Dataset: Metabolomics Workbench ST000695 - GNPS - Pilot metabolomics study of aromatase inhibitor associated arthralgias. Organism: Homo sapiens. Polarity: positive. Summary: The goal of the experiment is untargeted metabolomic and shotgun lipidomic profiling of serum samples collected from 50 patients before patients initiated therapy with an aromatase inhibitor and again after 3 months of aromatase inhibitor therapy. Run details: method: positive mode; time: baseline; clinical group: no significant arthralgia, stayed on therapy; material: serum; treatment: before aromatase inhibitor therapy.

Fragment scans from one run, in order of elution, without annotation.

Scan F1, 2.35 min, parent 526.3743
86.1005|2
89.0607|2
125.0007|4
133.0880|2
177.1089|1
184.0720|40
185.0749|13
186.0772|13
221.1469|1
223.0530|1
327.1985|7
341.3124|1
397.0609|2
406.1777|1
445.4203|2
453.1268|2
508.3428|1
508.3650|6
509.1870|24
509.4023|3
509.4247|1
524.6908|1
526.3772|100

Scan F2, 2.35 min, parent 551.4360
59.0621|5
119.0854|23
120.0882|17
133.0612|7
135.0828|3
175.0585|3
237.1680|8
238.1665|11
279.1161|2
280.1298|3
294.9969|3
295.1925|61
309.1361|14
310.1396|11
313.2078|36
355.2848|4
400.2321|4
401.3579|3
431.1132|4
491.2060|10
510.1919|11
534.2921|100
551.4365|70

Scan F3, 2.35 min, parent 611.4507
195.0405|3
232.9838|2
279.2334|3
295.1928|100
313.2065|31
355.0640|2
355.2231|13
417.1822|5
551.4327|95
558.4494|6
569.4512|5
569.4671|2
576.4628|6
576.4804|2
594.4027|9
594.4848|4
594.5111|2
611.4470|16

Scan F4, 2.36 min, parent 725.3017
116.9668|13
134.9776|4
195.0375|100
725.3078|66

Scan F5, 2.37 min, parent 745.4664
148.8896|2
177.1167|3
184.0742|6
232.9836|11
355.2835|4
446.0044|3
489.2228|100
489.3217|2
507.2357|14
625.3527|7
649.4097|18
668.3898|3
668.4104|4
685.2587|14
685.3428|2
687.3283|2
745.4604|50

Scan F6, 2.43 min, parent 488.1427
195.0381|3
301.0216|9
359.1948|3
391.0453|8
410.9453|2
428.0103|2
431.0839|68
431.1255|2
447.1178|51
449.0945|6
465.1263|36
471.3151|4
488.1447|100

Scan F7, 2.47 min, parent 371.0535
59.0640|23
116.9675|43
134.9778|2
161.0309|3
184.8611|9
195.0369|76
208.8762|8
268.2561|8
268.2701|18
268.9418|8
310.9757|2
328.9894|8
329.0089|27
353.0560|5
371.0569|100

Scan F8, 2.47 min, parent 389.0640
116.9678|26
134.9784|4
152.9902|2
195.0362|100
329.0073|2
371.0552|21
389.0640|7

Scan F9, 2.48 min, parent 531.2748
119.0853|46
133.0647|10
195.0388|1
199.1117|1
235.1482|4
253.0988|1
253.1654|1
261.1113|2
263.1335|6
279.1169|2
307.1182|7
342.3073|2
397.1981|9
411.1798|6
428.2872|1
428.3083|1
454.2951|1
471.3073|7
472.3108|7
486.2008|1
486.2366|1
531.2734|100

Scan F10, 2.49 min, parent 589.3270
59.0632|13
395.0745|1
395.2945|1
485.2241|1
530.2115|1
548.1514|1
589.3271|100

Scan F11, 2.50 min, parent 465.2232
119.0858|9
120.8605|6
131.0876|6
195.0313|4
197.0734|23
220.1245|65
223.1470|32
225.0690|2
235.1466|100
237.1631|21
281.1038|4
313.1311|17
331.1451|77
361.2028|39
405.2463|3
465.2201|36

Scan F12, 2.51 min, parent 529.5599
104.1029|28
166.0637|13
184.0764|100
186.0793|14
195.0341|52
335.2179|37
341.3044|6
341.3188|19
447.2769|29
469.2480|29
470.3137|99
